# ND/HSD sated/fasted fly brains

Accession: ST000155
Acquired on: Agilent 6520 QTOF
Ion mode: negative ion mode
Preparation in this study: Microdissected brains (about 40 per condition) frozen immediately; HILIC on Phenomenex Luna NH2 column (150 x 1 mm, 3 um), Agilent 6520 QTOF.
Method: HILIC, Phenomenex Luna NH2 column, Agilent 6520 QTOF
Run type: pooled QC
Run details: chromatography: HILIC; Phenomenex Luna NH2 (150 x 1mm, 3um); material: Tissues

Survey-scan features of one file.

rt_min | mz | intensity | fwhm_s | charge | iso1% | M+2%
19.32 | 236.913 | 7.0e2 | 8 | - | - | -
19.33 | 408.869 | 1.9e3 | 9 | 1 | 27 | -
19.33 | 354.859 | 7.9e2 | 15 | - | - | -
19.35 | 440.873 | 2.0e3 | 18 | - | - | -
19.35 | 518.849 | 1.7e3 | 15 | 1 | 38 | -
19.35 | 439.876 | 8.7e2 | 22 | - | - | -
19.37 | 370.870 | 2.3e3 | 22 | 1 | 26 | 29
19.37 | 414.873 | 1.5e3 | 14 | - | - | -
19.37 | 141.017 | 9.8e2 | 57 | - | - | -
19.37 | 150.937 | 9.2e2 | 12 | - | - | -
19.37 | 504.856 | 8.5e2 | 20 | - | - | -
19.37 | 171.137 | 7.4e2 | 13 | - | - | -
19.37 | 197.960 | 7.0e2 | 10 | - | - | -
19.38 | 287.954 | 2.3e3 | 7 | - | - | -
19.38 | 198.955 | 2.2e3 | 9 | - | - | -
19.38 | 289.951 | 1.7e3 | 7 | - | - | -
19.38 | 192.959 | 7.5e2 | 6 | - | - | -
19.40 | 335.902 | 2.4e3 | 19 | - | - | -
19.40 | 155.948 | 2.1e3 | 29 | - | - | -
19.40 | 365.930 | 1.3e3 | 8 | - | - | -
19.40 | 587.029 | 1.1e3 | 9 | - | - | -
19.40 | 176.046 | 1.0e3 | 29 | - | - | -
19.40 | 98.953 | 8.7e2 | 17 | - | - | -
19.40 | 380.907 | 8.0e2 | 18 | - | - | -
19.40 | 134.973 | 8.0e2 | 22 | - | - | -
19.40 | 517.852 | 7.9e2 | 13 | - | - | -
19.42 | 116.964 | 1.9e3 | 27 | - | - | -
19.42 | 534.810 | 1.8e3 | 10 | - | - | -
19.42 | 130.052 | 1.7e3 | 11 | - | - | -
19.42 | 395.868 | 1.6e3 | 20 | - | - | -
19.42 | 210.922 | 1.6e3 | 7 | - | - | -
19.42 | 257.925 | 1.1e3 | 15 | - | - | -
19.42 | 214.916 | 1.1e3 | 5 | - | - | -
19.43 | 286.913 | 2.4e3 | 7 | - | - | -
19.43 | 208.935 | 2.1e3 | 8 | - | - | -
19.43 | 397.864 | 1.9e3 | 14 | - | - | -
19.43 | 210.918 | 1.9e3 | 17 | - | - | -
19.43 | 412.308 | 1.5e3 | 9 | 1 | 30 | -
19.43 | 145.015 | 1.2e3 | 8 | - | - | -
19.43 | 259.922 | 1.2e3 | 12 | - | - | -
19.43 | 196.905 | 9.7e2 | 9 | - | - | -
19.43 | 318.889 | 9.3e2 | 11 | - | - | -
19.43 | 354.854 | 7.6e2 | 10 | - | - | -
19.43 | 254.907 | 7.5e2 | 4 | - | - | -
19.45 | 337.898 | 2.5e3 | 19 | - | - | -
19.45 | 578.820 | 1.6e3 | 29 | - | - | -
19.45 | 456.832 | 1.5e3 | 12 | - | - | -
19.45 | 412.827 | 1.4e3 | 25 | - | - | -
19.45 | 255.234 | 1.2e3 | 36 | - | - | -
19.45 | 329.031 | 1.1e3 | 17 | - | - | -
19.45 | 270.882 | 1.1e3 | 26 | - | - | -
19.45 | 473.848 | 9.1e2 | 12 | - | - | -
19.45 | 311.902 | 8.6e2 | 13 | - | - | -
19.45 | 173.078 | 7.5e2 | 16 | - | - | -
19.47 | 306.077 | 1.7e3 | 18 | - | - | -
19.47 | 476.833 | 1.1e3 | 11 | - | - | -
19.47 | 192.906 | 9.9e2 | 20 | - | - | -
19.48 | 597.997 | 2.1e3 | 5 | - | - | -
19.48 | 657.966 | 2.0e3 | 4 | 1 | 33 | -
19.48 | 398.864 | 1.4e3 | 27 | 1 | 26 | -
19.48 | 132.937 | 1.3e3 | 21 | - | - | -
19.48 | 561.977 | 1.3e3 | 4 | - | - | -
19.48 | 138.938 | 1.1e3 | 4 | - | - | -
19.48 | 664.113 | 1.1e3 | 8 | - | - | -
19.48 | 675.976 | 9.3e2 | 4 | - | - | -
19.48 | 208.069 | 7.2e2 | 15 | - | - | -
19.48 | 137.937 | 7.1e2 | 16 | - | - | -
19.50 | 784.149 | 1.9e3 | 7 | 1 | 27 | -
19.50 | 156.945 | 1.7e3 | 17 | - | - | -
19.50 | 134.047 | 1.2e3 | 6 | - | - | -
19.50 | 664.119 | 1.1e3 | 8 | - | - | -
19.50 | 383.057 | 1.0e3 | 8 | - | - | -
19.50 | 211.001 | 9.8e2 | 7 | - | - | -
19.50 | 338.065 | 8.5e2 | 6 | - | - | -
19.50 | 528.009 | 8.5e2 | 6 | - | - | -
19.50 | 587.973 | 8.4e2 | 5 | - | - | -
19.50 | 605.989 | 7.4e2 | 5 | - | - | -
19.52 | 384.012 | 2.1e3 | 7 | - | - | -
19.52 | 708.137 | 1.8e3 | 7 | - | - | -
19.52 | 350.850 | 1.1e3 | 14 | - | - | -
19.52 | 450.029 | 1.1e3 | 6 | - | - | -
19.52 | 416.866 | 8.4e2 | 10 | - | - | -
19.53 | 481.987 | 1.7e3 | 6 | - | - | -
19.53 | 354.050 | 8.6e2 | 7 | - | - | -
19.53 | 408.875 | 8.4e2 | 9 | - | - | -
19.53 | 235.914 | 7.7e2 | 4 | - | - | -
19.55 | 563.987 | 1.1e3 | 8 | - | - | -
19.57 | 512.080 | 1.0e3 | 9 | - | - | -
19.57 | 114.930 | 7.7e2 | 31 | - | - | -
19.58 | 214.939 | 1.5e3 | 6 | - | - | -
19.60 | 96.968 | 1.4e3 | 6 | - | - | -
19.62 | 202.977 | 1.2e3 | 13 | - | - | -
19.62 | 353.027 | 1.1e3 | 6 | - | - | -
19.62 | 265.041 | 7.8e2 | 9 | - | - | -
19.63 | 248.973 | 1.1e3 | 18 | - | - | -
19.63 | 369.005 | 7.1e2 | 9 | - | - | -
19.67 | 156.942 | 2.0e3 | 13 | - | - | -
19.67 | 291.031 | 1.7e3 | 20 | - | - | -
19.67 | 300.953 | 1.2e3 | 6 | - | - | -
19.68 | 305.047 | 9.5e2 | 27 | - | - | -
19.70 | 305.043 | 7.4e2 | 18 | - | - | -
19.72 | 352.855 | 1.2e3 | 13 | - | - | -
19.72 | 278.917 | 7.3e2 | 9 | - | - | -
19.73 | 214.937 | 1.3e3 | 11 | - | - | -
19.73 | 118.952 | 9.2e2 | 35 | - | - | -
19.73 | 1034.991 | 7.3e2 | 75 | - | - | -
19.75 | 276.894 | 1.2e3 | 21 | - | - | -
19.78 | 280.913 | 8.7e2 | 25 | - | - | -
19.78 | 285.102 | 7.7e2 | 9 | - | - | -
19.78 | 230.911 | 7.4e2 | 7 | - | - | -
19.82 | 414.843 | 7.1e2 | 10 | - | - | -
19.85 | 96.970 | 2.3e3 | 32 | - | - | -
19.87 | 336.890 | 2.4e3 | 16 | - | - | -
19.87 | 175.948 | 2.3e3 | 34 | - | - | -
19.88 | 574.757 | 7.5e2 | 18 | - | - | -
19.90 | 278.921 | 1.1e3 | 19 | - | - | -
19.90 | 412.879 | 7.2e2 | 12 | - | - | -
19.92 | 454.822 | 1.2e3 | 16 | - | - | -
19.92 | 396.853 | 1.2e3 | 12 | - | - | -
19.92 | 276.889 | 1.2e3 | 17 | - | - | -
19.92 | 176.046 | 8.4e2 | 18 | - | - | -
19.93 | 316.877 | 1.3e3 | 19 | - | - | -
19.93 | 298.870 | 9.9e2 | 18 | - | - | -
19.93 | 340.972 | 7.0e2 | 25 | - | - | -
19.95 | 258.920 | 1.7e3 | 7 | - | - | -
19.95 | 196.929 | 1.5e3 | 48 | - | - | -
19.95 | 452.821 | 1.3e3 | 9 | - | - | -
19.95 | 340.882 | 1.1e3 | 22 | - | - | -
19.97 | 514.780 | 1.1e3 | 12 | 1 | 34 | -
19.97 | 410.860 | 7.4e2 | 9 | - | - | -
19.98 | 394.844 | 2.2e3 | 23 | - | - | -
19.98 | 512.790 | 1.7e3 | 19 | - | - | -
19.98 | 376.845 | 1.5e3 | 22 | - | - | -
19.98 | 435.818 | 1.2e3 | 14 | - | - | -
19.98 | 274.892 | 1.1e3 | 22 | - | - | -
19.98 | 375.849 | 1.0e3 | 19 | - | - | -
19.98 | 260.912 | 1.0e3 | 36 | - | - | -
19.98 | 572.811 | 7.5e2 | 10 | - | - | -
20.00 | 572.757 | 1.1e3 | 18 | - | - | -
20.00 | 370.863 | 9.8e2 | 16 | - | - | -
20.00 | 564.831 | 8.0e2 | 18 | - | - | -
20.00 | 520.839 | 7.9e2 | 16 | - | - | -
20.02 | 235.914 | 1.9e3 | 18 | - | - | -
20.02 | 554.804 | 1.7e3 | 9 | 1 | 40 | 51
20.02 | 358.884 | 1.4e3 | 29 | - | - | -
20.02 | 278.918 | 1.3e3 | 12 | - | - | -
20.02 | 426.888 | 1.0e3 | 13 | - | - | -
20.02 | 331.898 | 8.8e2 | 11 | - | - | -
20.02 | 496.808 | 8.5e2 | 19 | - | - | -
20.02 | 212.906 | 8.5e2 | 27 | - | - | -
20.03 | 337.893 | 2.2e3 | 13 | - | - | -
20.03 | 468.845 | 2.1e3 | 12 | 1 | 27 | 45
20.03 | 313.891 | 2.1e3 | 15 | - | - | -
20.03 | 354.856 | 1.5e3 | 23 | - | - | -
20.03 | 315.881 | 1.3e3 | 11 | - | - | -
20.03 | 253.923 | 1.1e3 | 19 | - | - | -
20.03 | 415.866 | 9.4e2 | 10 | - | - | -
20.03 | 510.798 | 8.9e2 | 19 | - | - | -
20.03 | 412.825 | 8.2e2 | 17 | - | - | -
20.03 | 632.780 | 7.1e2 | 15 | - | - | -
20.05 | 450.835 | 2.4e3 | 19 | 1 | 25 | -
20.05 | 272.871 | 2.3e3 | 40 | - | - | -
20.05 | 452.825 | 1.6e3 | 11 | - | - | -
20.05 | 354.851 | 1.6e3 | 17 | - | - | -
20.05 | 291.029 | 1.6e3 | 8 | - | - | -
20.05 | 332.889 | 1.5e3 | 14 | - | - | -
20.05 | 396.861 | 1.5e3 | 15 | - | - | -
20.05 | 554.809 | 1.4e3 | 14 | - | - | -
20.05 | 295.880 | 1.4e3 | 15 | - | - | -
20.05 | 580.809 | 8.6e2 | 9 | - | - | -
20.05 | 528.812 | 7.8e2 | 12 | - | - | -
20.05 | 534.807 | 7.6e2 | 5 | - | - | -
20.05 | 458.825 | 7.2e2 | 18 | - | - | -
20.07 | 416.863 | 2.5e3 | 16 | 1 | 30 | 45
20.07 | 486.854 | 1.9e3 | 14 | 1 | 38 | -
20.07 | 536.800 | 1.1e3 | 14 | 1 | 36 | 59
20.07 | 580.803 | 1.0e3 | 12 | - | - | -
20.07 | 399.850 | 9.6e2 | 8 | - | - | -
20.07 | 658.781 | 9.2e2 | 10 | - | - | -
20.07 | 504.862 | 8.7e2 | 14 | - | - | -
20.07 | 348.904 | 8.0e2 | 15 | - | - | -
20.07 | 138.933 | 7.1e2 | 36 | - | - | -
20.08 | 256.898 | 1.7e3 | 44 | - | - | -
20.08 | 546.823 | 7.4e2 | 19 | - | - | -
20.13 | 214.938 | 1.2e3 | 5 | - | - | -
20.15 | 236.023 | 1.5e3 | 8 | - | - | -
20.18 | 270.880 | 1.0e3 | 13 | - | - | -
20.18 | 202.976 | 9.3e2 | 13 | - | - | -
20.18 | 112.938 | 8.1e2 | 12 | - | - | -
20.20 | 187.000 | 2.1e3 | 11 | - | - | -
20.20 | 167.024 | 1.6e3 | 22 | - | - | -
20.20 | 256.895 | 1.3e3 | 11 | - | - | -
20.20 | 192.902 | 1.2e3 | 12 | - | - | -
20.22 | 329.029 | 7.4e2 | 31 | - | - | -
20.23 | 450.833 | 1.1e3 | 32 | - | - | -
20.23 | 354.043 | 8.8e2 | 12 | - | - | -
20.25 | 123.034 | 1.2e3 | 12 | - | - | -
20.25 | 176.938 | 1.1e3 | 6 | - | - | -
20.25 | 334.869 | 1.0e3 | 24 | - | - | -
20.25 | 193.056 | 7.3e2 | 24 | - | - | -
20.27 | 412.824 | 8.4e2 | 10 | - | - | -
20.28 | 116.962 | 2.0e3 | 16 | - | - | -
20.30 | 314.892 | 1.6e3 | 36 | - | - | -
20.30 | 212.910 | 1.0e3 | 37 | - | - | -
20.30 | 392.863 | 7.7e2 | 15 | - | - | -
20.32 | 554.123 | 7.3e2 | 5 | - | - | -
20.33 | 416.867 | 1.1e3 | 26 | - | - | -
20.33 | 260.917 | 8.5e2 | 16 | - | - | -
20.35 | 351.856 | 9.1e2 | 16 | - | - | -
20.37 | 649.098 | 1.7e3 | 9 | 1 | 32 | 26
20.37 | 428.837 | 1.3e3 | 15 | - | - | -
20.37 | 195.906 | 1.2e3 | 9 | - | - | -
20.37 | 416.961 | 8.0e2 | 32 | - | - | -
20.38 | 116.929 | 1.3e3 | 9 | - | - | -
20.38 | 176.934 | 1.1e3 | 17 | - | - | -
20.40 | 350.856 | 2.3e3 | 18 | - | - | -
20.40 | 273.882 | 2.0e3 | 11 | - | - | -
20.40 | 176.896 | 1.0e3 | 11 | - | - | -
20.43 | 192.906 | 1.6e3 | 19 | - | - | -
20.43 | 196.916 | 1.4e3 | 15 | - | - | -
20.43 | 248.970 | 1.1e3 | 18 | - | - | -
20.43 | 181.012 | 9.9e2 | 9 | - | - | -
20.43 | 415.869 | 7.3e2 | 9 | - | - | -
20.45 | 260.920 | 8.2e2 | 5 | - | - | -
20.48 | 138.938 | 1.0e3 | 31 | - | - | -
20.50 | 114.928 | 9.9e2 | 11 | - | - | -
20.52 | 176.044 | 1.3e3 | 31 | - | - | -
20.53 | 157.123 | 1.1e3 | 104 | - | - | -
20.53 | 260.916 | 9.7e2 | 15 | - | - | -
20.53 | 233.045 | 9.2e2 | 30 | - | - | -
20.53 | 329.030 | 7.6e2 | 40 | - | - | -
20.53 | 394.839 | 7.4e2 | 15 | - | - | -
20.53 | 283.262 | 7.3e2 | 7 | - | - | -
20.55 | 552.821 | 7.3e2 | 25 | - | - | -
20.55 | 176.976 | 7.0e2 | 8 | - | - | -
20.55 | 177.039 | 6.9e2 | 31 | - | - | -
20.57 | 578.814 | 1.4e3 | 15 | - | - | -
20.57 | 150.937 | 1.1e3 | 27 | - | - | -
20.58 | 285.047 | 9.6e2 | 44 | - | - | -
20.58 | 236.913 | 8.4e2 | 27 | - | - | -
20.60 | 518.004 | 1.6e3 | 8 | - | - | -
20.60 | 384.036 | 1.3e3 | 12 | - | - | -
20.60 | 198.952 | 9.6e2 | 11 | - | - | -
20.60 | 401.994 | 8.9e2 | 11 | - | - | -
20.60 | 311.903 | 7.9e2 | 25 | - | - | -
20.60 | 272.086 | 7.3e2 | 8 | - | - | -
20.62 | 440.027 | 1.8e3 | 10 | - | - | -
20.62 | 384.031 | 1.4e3 | 10 | - | - | -
20.62 | 595.982 | 1.0e3 | 9 | - | - | -
20.62 | 338.050 | 7.2e2 | 18 | - | - | -
20.62 | 392.864 | 7.2e2 | 7 | - | - | -
20.63 | 400.007 | 1.0e3 | 7 | - | - | -
20.63 | 435.090 | 7.4e2 | 24 | - | - | -
20.65 | 134.972 | 1.0e3 | 44 | - | - | -
20.65 | 519.005 | 8.0e2 | 4 | - | - | -
20.67 | 457.834 | 9.4e2 | 9 | - | - | -
20.68 | 138.940 | 1.0e3 | 27 | - | - | -
20.70 | 332.898 | 8.0e2 | 10 | - | - | -
20.72 | 257.924 | 1.3e3 | 34 | - | - | -
20.72 | 260.919 | 1.2e3 | 38 | - | - | -
20.73 | 432.830 | 9.3e2 | 23 | - | - | -
20.73 | 174.044 | 8.9e2 | 13 | - | - | -
20.77 | 371.867 | 7.0e2 | 18 | - | - | -
20.78 | 176.980 | 1.0e3 | 18 | - | - | -
20.78 | 364.892 | 7.9e2 | 24 | - | - | -
20.80 | 311.905 | 8.5e2 | 9 | - | - | -
20.80 | 494.937 | 7.8e2 | 48 | - | - | -
20.80 | 450.828 | 7.1e2 | 8 | - | - | -
20.83 | 186.981 | 1.0e3 | 16 | - | - | -
20.83 | 457.833 | 9.8e2 | 12 | - | - | -
20.83 | 373.857 | 7.4e2 | 11 | - | - | -
20.85 | 285.098 | 7.0e2 | 15 | - | - | -
20.87 | 255.235 | 8.8e2 | 39 | - | - | -
20.87 | 141.017 | 7.6e2 | 28 | - | - | -
20.88 | 332.110 | 7.4e2 | 10 | - | - | -
20.90 | 94.982 | 8.6e2 | 39 | - | - | -
20.90 | 152.932 | 7.3e2 | 31 | - | - | -
20.92 | 275.093 | 1.0e3 | 9 | - | - | -
20.92 | 413.858 | 7.9e2 | 6 | - | - | -
20.92 | 208.071 | 7.3e2 | 6 | - | - | -
20.93 | 235.918 | 7.6e2 | 40 | - | - | -
20.95 | 270.882 | 1.9e3 | 49 | - | - | -
20.95 | 432.829 | 9.5e2 | 7 | - | - | -
20.97 | 194.934 | 2.3e3 | 7 | - | - | -
20.97 | 439.876 | 1.0e3 | 32 | - | - | -
20.97 | 295.887 | 8.0e2 | 14 | - | - | -
20.98 | 414.873 | 2.4e3 | 34 | - | - | -
20.98 | 314.895 | 9.0e2 | 10 | - | - | -
20.98 | 255.232 | 8.9e2 | 17 | - | - | -
21.00 | 59.015 | 9.2e2 | 19 | - | - | -
21.03 | 214.915 | 1.2e3 | 9 | - | - | -
21.03 | 562.959 | 1.1e3 | 10 | - | - | -
21.03 | 413.874 | 7.0e2 | 11 | - | - | -
21.05 | 369.022 | 1.7e3 | 11 | - | - | -
21.05 | 658.946 | 1.3e3 | 11 | - | - | -
21.05 | 176.979 | 8.4e2 | 28 | - | - | -
21.05 | 338.051 | 7.6e2 | 11 | - | - | -
21.05 | 370.021 | 7.5e2 | 19 | - | - | -
21.07 | 384.998 | 1.3e3 | 11 | - | - | -
21.07 | 598.981 | 1.3e3 | 9 | 1 | 35 | -
21.07 | 401.991 | 1.1e3 | 9 | - | - | -
21.07 | 254.957 | 8.0e2 | 27 | - | - | -
21.07 | 432.824 | 7.9e2 | 11 | - | - | -
21.08 | 503.992 | 1.5e3 | 10 | - | - | -
21.08 | 384.993 | 1.4e3 | 8 | - | - | -
21.08 | 407.004 | 1.3e3 | 6 | - | - | -
21.08 | 691.975 | 1.1e3 | 101 | - | - | -
21.08 | 285.098 | 8.0e2 | 31 | - | - | -
21.08 | 350.851 | 7.6e2 | 34 | - | - | -
21.12 | 150.939 | 1.0e3 | 33 | - | - | -
21.12 | 441.871 | 8.8e2 | 18 | - | - | -
21.13 | 176.046 | 1.2e3 | 49 | - | - | -
21.13 | 235.914 | 9.0e2 | 11 | - | - | -
21.15 | 358.879 | 1.0e3 | 60 | - | - | -
21.15 | 138.937 | 8.8e2 | 7 | - | - | -
21.17 | 246.063 | 7.3e2 | 16 | - | - | -
21.18 | 270.930 | 9.0e2 | 24 | - | - | -
21.20 | 167.026 | 8.1e2 | 45 | - | - | -
21.20 | 468.840 | 7.7e2 | 8 | - | - | -
21.25 | 260.917 | 1.0e3 | 18 | - | - | -
21.27 | 134.973 | 1.1e3 | 21 | - | - | -
21.27 | 254.907 | 1.0e3 | 13 | - | - | -
21.28 | 288.911 | 2.0e3 | 56 | - | - | -
21.28 | 253.022 | 7.6e2 | 8 | - | - | -
21.28 | 553.816 | 7.1e2 | 41 | - | - | -
21.30 | 212.912 | 1.5e3 | 13 | - | - | -
21.30 | 176.932 | 1.3e3 | 38 | - | - | -
21.30 | 165.135 | 1.2e3 | 78 | - | - | -
21.30 | 329.030 | 7.8e2 | 15 | - | - | -
21.30 | 143.108 | 7.5e2 | 27 | - | - | -
21.30 | 233.045 | 7.3e2 | 20 | - | - | -
21.32 | 371.868 | 1.1e3 | 62 | - | - | -
21.32 | 270.935 | 1.0e3 | 13 | - | - | -
21.32 | 601.323 | 9.8e2 | 12 | 1 | 38 | -
21.32 | 983.997 | 9.5e2 | 225 | - | - | -
21.32 | 137.028 | 7.7e2 | 8 | - | - | -
21.32 | 450.832 | 7.5e2 | 32 | - | - | -
21.32 | 174.058 | 6.9e2 | 8 | - | - | -
21.33 | 150.937 | 1.1e3 | 8 | - | - | -
21.33 | 198.954 | 8.5e2 | 22 | - | - | -
21.35 | 408.875 | 8.2e2 | 24 | - | - | -
21.35 | 339.897 | 7.2e2 | 12 | - | - | -
21.35 | 312.980 | 7.2e2 | 14 | - | - | -
21.37 | 354.853 | 1.2e3 | 43 | - | - | -
21.37 | 312.976 | 9.0e2 | 10 | - | - | -
21.38 | 330.901 | 1.7e3 | 46 | 1 | 30 | -
21.38 | 612.784 | 9.7e2 | 43 | - | - | -
21.40 | 501.837 | 7.1e2 | 24 | - | - | -
21.42 | 358.881 | 9.1e2 | 21 | - | - | -
21.42 | 431.830 | 7.8e2 | 15 | - | - | -
21.43 | 254.911 | 1.3e3 | 27 | - | - | -
21.43 | 287.912 | 7.4e2 | 30 | - | - | -
21.45 | 364.889 | 1.1e3 | 31 | - | - | -
21.45 | 314.897 | 1.0e3 | 27 | - | - | -
21.47 | 150.939 | 1.2e3 | 39 | - | - | -
21.47 | 314.892 | 9.5e2 | 12 | - | - | -
21.47 | 208.069 | 9.1e2 | 16 | - | - | -
21.47 | 537.809 | 7.5e2 | 30 | - | - | -
21.48 | 413.823 | 9.6e2 | 14 | - | - | -
21.48 | 270.928 | 9.4e2 | 8 | - | - | -
21.48 | 612.785 | 7.4e2 | 15 | 1 | 62 | -
21.50 | 520.843 | 7.4e2 | 7 | 1 | 44 | -
21.53 | 196.914 | 1.0e3 | 9 | - | - | -
21.53 | 260.921 | 9.5e2 | 9 | - | - | -
21.55 | 248.026 | 2.0e3 | 11 | - | - | -
21.55 | 126.056 | 1.1e3 | 9 | - | - | -
21.55 | 82.067 | 8.6e2 | 8 | - | - | -
21.57 | 248.023 | 2.4e3 | 8 | - | - | -
21.60 | 742.066 | 1.3e3 | 9 | 1 | 35 | -
21.60 | 176.979 | 8.0e2 | 12 | - | - | -
21.63 | 455.972 | 1.7e3 | 18 | - | - | -
21.63 | 260.918 | 1.1e3 | 12 | - | - | -
21.63 | 168.963 | 7.9e2 | 37 | - | - | -
21.65 | 199.044 | 1.8e3 | 13 | - | - | -
21.65 | 373.972 | 1.7e3 | 17 | - | - | -
21.65 | 152.047 | 1.3e3 | 10 | - | - | -
21.65 | 431.113 | 1.2e3 | 14 | - | - | -
21.65 | 90.020 | 1.0e3 | 11 | - | - | -
21.65 | 458.964 | 1.0e3 | 19 | - | - | -
21.65 | 374.973 | 9.6e2 | 13 | - | - | -
21.67 | 134.036 | 2.5e3 | 15 | - | - | -
21.67 | 186.979 | 1.3e3 | 22 | - | - | -
21.67 | 302.013 | 1.3e3 | 13 | - | - | -
21.67 | 293.997 | 1.0e3 | 17 | - | - | -
21.67 | 416.096 | 9.1e2 | 6 | - | - | -
21.67 | 586.927 | 8.6e2 | 16 | - | - | -
21.67 | 89.043 | 7.5e2 | 15 | - | - | -
21.68 | 411.077 | 8.3e2 | 16 | - | - | -
21.70 | 179.030 | 2.1e3 | 14 | - | - | -
21.70 | 111.009 | 2.1e3 | 13 | - | - | -
21.70 | 371.974 | 2.0e3 | 16 | - | - | -
21.70 | 198.955 | 1.2e3 | 7 | - | - | -
21.70 | 416.102 | 1.0e3 | 13 | - | - | -
21.72 | 508.949 | 1.9e3 | 15 | 1 | 24 | 20
21.72 | 534.944 | 1.9e3 | 22 | - | - | -
21.72 | 450.947 | 1.8e3 | 16 | - | - | -
21.72 | 270.931 | 1.1e3 | 14 | - | - | -
21.72 | 234.990 | 9.2e2 | 10 | - | - | -
21.73 | 184.987 | 1.5e3 | 13 | - | - | -
21.75 | 196.902 | 8.3e2 | 9 | - | - | -
